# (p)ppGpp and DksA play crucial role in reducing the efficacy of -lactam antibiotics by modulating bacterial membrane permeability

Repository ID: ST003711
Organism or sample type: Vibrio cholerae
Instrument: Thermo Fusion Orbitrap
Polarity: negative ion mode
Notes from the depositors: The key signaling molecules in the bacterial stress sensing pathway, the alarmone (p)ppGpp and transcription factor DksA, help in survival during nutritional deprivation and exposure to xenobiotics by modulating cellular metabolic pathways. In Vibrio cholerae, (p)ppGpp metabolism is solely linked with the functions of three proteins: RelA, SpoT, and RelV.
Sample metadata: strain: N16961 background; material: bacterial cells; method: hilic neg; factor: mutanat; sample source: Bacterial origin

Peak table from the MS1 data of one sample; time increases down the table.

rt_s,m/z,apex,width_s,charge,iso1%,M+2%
324,264.8661,1.2e4,7,-,-,-
324,410.6243,1.2e4,32,-,-,-
324,540.5183,1.1e4,27,-,-,-
324,466.5852,1.1e4,27,-,-,-
324,112.8970,1.1e4,37,-,-,-
324,376.7547,1.0e4,9,-,-,-
324,390.6554,1.0e4,23,-,-,-
324,320.7175,9.8e3,11,-,-,-
324,392.6528,9.8e3,12,-,-,-
324,484.5567,9.6e3,27,-,-,-
324,542.5153,9.1e3,11,-,-,-
324,166.8331,9.1e3,37,-,-,-
324,168.9141,8.5e3,43,-,-,-
324,179.8417,8.2e3,7,-,-,-
324,219.8554,7.7e3,11,-,-,-
324,324.8693,7.4e3,7,-,-,-
324,558.4893,7.3e3,25,-,-,-
324,630.4247,7.2e3,21,-,-,-
324,168.8576,6.9e3,34,-,-,-
324,468.5828,6.9e3,23,-,-,-
324,338.7987,6.9e3,7,-,-,-
324,221.8524,6.8e3,32,-,-,-
324,244.7876,6.7e3,37,-,-,-
324,177.8447,6.1e3,34,-,-,-
324,154.8686,6.1e3,27,-,-,-
324,616.4481,6.1e3,21,-,-,-
324,300.7491,5.4e3,30,-,-,-
324,612.4541,5.0e3,21,-,-,-
324,394.6501,4.9e3,9,-,-,-
324,402.1175,4.9e3,12,-,-,-
326,182.8345,3.2e4,37,-,-,-
326,212.9808,2.9e4,11,-,-,-
326,260.7615,2.8e4,32,-,-,-
326,218.0670,2.6e4,9,-,-,-
326,190.9332,2.6e4,9,-,-,-
326,198.9650,1.4e4,9,-,-,-
326,226.8922,1.0e4,9,-,-,-
326,187.1088,9.2e3,9,-,-,-
326,189.0880,8.4e3,12,-,-,-
326,197.0071,8.1e3,18,-,-,-
326,284.8510,8.0e3,7,-,-,-
326,290.9627,7.9e3,18,-,-,-
326,96.9219,7.0e3,34,-,-,-
326,662.6231,6.7e3,12,-,-,-
326,159.9922,5.1e3,41,-,-,-
328,115.0763,4.5e4,35,-,-,-
328,91.0035,2.5e4,69,-,-,-
328,288.9655,1.5e4,16,-,-,-
328,186.8286,9.3e3,34,-,-,-
328,244.1303,8.3e3,12,-,-,-
328,512.7604,5.3e3,14,-,-,-
328,169.8770,5.3e3,23,-,-,-
328,221.0667,4.9e3,35,-,-,-
329,146.0821,5.4e4,12,-,-,-
329,149.0454,2.3e4,18,-,-,-
329,326.1097,2.0e4,12,-,-,-
329,500.6579,1.6e4,14,2,48,-
329,924.9890,1.0e4,29,-,-,-
329,276.9886,9.3e3,7,-,-,-
329,421.0159,7.4e3,9,-,-,-
329,366.8925,6.5e3,18,-,-,-
329,402.8335,6.2e3,18,-,-,-
329,78.9187,6.0e3,20,-,-,-
329,660.6256,5.3e3,16,-,-,-
331,131.0348,4.8e4,21,-,-,-
331,958.5188,2.9e4,32,2,91,-
331,337.0545,2.4e4,12,-,-,-
331,214.0489,2.0e4,12,-,-,-
331,296.1353,2.0e4,11,-,-,-
331,362.8981,1.7e4,16,-,-,-
331,222.0619,1.6e4,21,-,-,-
331,364.8953,1.6e4,18,-,-,-
331,326.1458,1.4e4,7,-,-,-
331,255.9964,1.3e4,12,-,-,-
331,314.8850,1.3e4,18,-,-,-
331,125.0243,1.2e4,18,-,-,-
331,200.0331,1.1e4,9,-,-,-
331,190.0042,1.1e4,9,-,-,-
331,216.9079,9.5e3,18,-,-,-
331,260.9805,9.5e3,18,-,-,-
331,727.3817,9.3e3,12,2,95,-
331,323.0388,9.2e3,16,-,-,-
331,388.9399,9.2e3,12,-,-,-
331,206.8791,9.1e3,18,-,-,-
331,238.9941,8.7e3,30,-,-,-
331,95.0137,8.2e3,18,-,-,-
331,259.0938,7.2e3,7,-,-,-
331,509.6628,7.2e3,25,-,-,-
331,354.7443,6.9e3,34,-,-,-
331,198.0747,6.9e3,7,-,-,-
331,329.9292,6.8e3,9,-,-,-
331,324.9138,6.7e3,43,-,-,-
331,403.8618,6.4e3,9,-,-,-
331,288.8823,6.3e3,20,-,-,-
331,316.8825,6.3e3,36,-,-,-
331,264.8378,5.6e3,27,-,-,-
331,80.9166,5.4e3,16,-,-,-
331,199.0248,5.2e3,18,-,-,-
331,358.7389,5.2e3,20,-,-,-
333,202.9874,5.1e4,53,-,-,-
333,339.1411,4.3e4,9,-,-,-
333,359.1197,4.2e4,14,1,15,-
333,253.9993,4.0e4,12,-,-,-
333,205.0831,2.5e4,9,-,-,-
333,85.0293,2.2e4,18,-,-,-
333,216.0514,2.1e4,9,-,-,-
333,304.8562,1.9e4,14,-,-,-
333,280.8117,1.6e4,20,-,-,-
333,200.0565,1.4e4,11,-,-,-
333,313.0100,1.3e4,12,-,-,-
333,386.9426,1.3e4,12,-,-,-
333,277.0333,1.2e4,12,-,-,-
333,195.0511,1.2e4,18,-,-,-
333,410.9870,1.2e4,12,-,-,-
333,338.9294,1.1e4,18,-,-,-
333,258.9824,1.1e4,18,-,-,-
333,264.0281,1.1e4,12,-,-,-
333,306.8535,1.1e4,20,-,-,-
333,218.0224,9.6e3,11,-,-,-
333,380.7862,8.2e3,21,-,-,-
333,208.8761,8.1e3,16,-,-,-
333,327.9320,8.1e3,12,-,-,-
333,214.9935,8.1e3,12,-,-,-
333,284.8064,7.8e3,14,-,-,-
333,315.0073,5.8e3,7,-,-,-
333,340.7675,5.7e3,12,-,-,-
333,351.9764,5.5e3,7,-,-,-
333,226.9367,4.8e3,14,-,-,-
335,278.0438,3.5e4,11,1,12,-
335,203.0561,3.1e4,7,-,-,-
335,282.8089,1.9e4,14,-,-,-
335,367.1055,1.7e4,12,-,-,-
335,328.9006,1.4e4,12,-,-,-
335,192.0878,1.4e4,9,-,-,-
335,213.0173,1.4e4,32,-,-,-
335,356.7415,1.1e4,23,-,-,-
335,424.0318,8.0e3,9,-,-,-
335,435.0314,7.4e3,11,-,-,-
335,312.9268,7.2e3,11,-,-,-
335,224.9784,6.9e3,19,-,-,-
335,330.8981,6.8e3,11,-,-,-
335,404.8305,6.7e3,11,-,-,-
335,232.9207,6.1e3,9,-,-,-
335,113.0606,5.9e3,115,-,-,-
335,401.2044,5.8e3,11,-,-,-
336,240.9524,1.7e4,16,-,-,-
336,254.9680,1.7e4,28,-,-,-
336,230.9235,1.5e4,14,-,-,-
336,352.9451,8.6e3,12,-,-,-
336,426.8779,6.2e3,16,-,-,-
336,194.9557,5.7e3,43,-,-,-
336,322.9555,5.2e3,14,-,-,-
336,412.8621,4.9e3,11,-,-,-
338,318.9759,4.1e4,9,-,-,-
338,343.0205,2.1e4,7,-,-,-
338,192.9586,1.9e4,43,-,-,-
338,320.9732,1.4e4,7,-,-,-
338,170.0458,1.2e4,9,-,-,-
338,394.9057,1.2e4,9,-,-,-
338,212.0332,9.5e3,11,-,-,-
338,103.0399,7.8e3,34,-,-,-
338,220.9960,7.3e3,43,-,-,-
338,185.0819,6.8e3,28,-,-,-
338,256.1556,6.8e3,11,-,-,-
338,128.0715,5.0e3,11,-,-,-
340,201.0255,4.3e4,53,-,-,-
340,161.0567,1.1e4,9,-,-,-
340,203.0231,6.8e3,50,-,-,-
340,183.1026,5.6e3,43,-,-,-
342,661.7875,1.4e4,11,2,73,-
342,130.0509,1.3e4,11,-,-,-
342,378.7901,8.4e3,23,-,-,-
342,366.9244,7.9e3,14,-,-,-
342,470.6954,7.0e3,11,-,-,-
342,396.7628,6.2e3,12,-,-,-
342,214.9601,5.6e3,9,-,-,-
342,298.7569,5.4e3,18,-,-,-
342,360.1779,5.4e3,11,-,-,-
342,370.8515,5.1e3,23,-,-,-
344,304.9919,3.8e4,7,-,-,-
344,244.9028,3.5e4,14,-,-,-
344,268.9473,2.4e4,16,-,-,-
344,318.8355,2.2e4,14,-,-,-
344,132.9955,1.8e4,11,-,-,-
344,206.9468,1.7e4,12,-,-,-
344,394.7653,1.6e4,11,-,-,-
344,320.8327,1.5e4,11,-,-,-
344,244.0828,1.5e4,7,-,-,-
344,145.0141,1.4e4,14,-,-,-
344,246.9000,1.3e4,12,-,-,-
344,289.0179,1.3e4,7,-,-,-
344,228.9288,1.3e4,12,-,-,-
344,392.7681,1.1e4,14,-,-,-
344,254.9316,1.0e4,11,-,-,-
344,133.4231,9.7e3,12,-,-,-
344,285.9294,9.4e3,7,-,-,-
344,342.8799,9.3e3,14,-,-,-
344,252.9734,9.0e3,14,-,-,-
344,468.6978,9.0e3,12,-,-,-
344,612.7999,7.8e3,9,-,-,-
